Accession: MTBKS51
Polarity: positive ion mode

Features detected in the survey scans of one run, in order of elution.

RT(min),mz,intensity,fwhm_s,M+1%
16.29,493.450,9.5e1,5,-
16.29,435.369,8.7e1,18,-
16.29,501.408,8.6e1,25,-
16.29,504.454,7.6e1,5,-
16.29,714.579,6.1e1,4,-
16.29,371.109,5.8e1,3,-
16.29,645.609,4.9e1,4,-
16.29,758.608,4.1e1,6,-
16.30,642.222,9.3e1,4,64
16.30,512.519,8.7e1,10,-
16.30,526.538,8.6e1,22,-
16.30,596.619,8.1e1,12,-
16.30,490.431,8.0e1,16,-
16.31,469.399,1.0e2,3,-
16.31,463.401,8.9e1,6,-
16.31,613.523,8.1e1,3,-
16.31,659.531,8.1e1,6,-
16.31,502.422,5.9e1,5,-
16.31,352.309,4.1e1,5,-
16.31,675.676,3.7e1,5,-
16.32,574.526,1.2e2,2,-
16.32,519.463,9.5e1,13,-
16.32,662.652,9.0e1,11,-
16.32,511.503,6.9e1,10,-
16.32,409.360,6.2e1,12,-
16.32,672.639,5.1e1,9,-
16.32,719.420,4.7e1,4,-
16.32,427.392,4.6e1,4,-
16.32,370.348,4.1e1,5,-
16.32,243.885,3.4e1,6,-
16.33,520.483,1.2e2,11,-
16.33,532.485,1.1e2,5,-
16.33,698.459,7.2e1,3,-
16.33,429.321,6.9e1,9,-
16.33,291.256,5.8e1,17,-
16.33,140.998,4.9e1,10,-
16.33,322.296,4.2e1,8,-
16.34,510.504,1.1e2,2,-
16.34,582.590,1.0e2,8,-
16.34,545.472,1.0e2,7,-
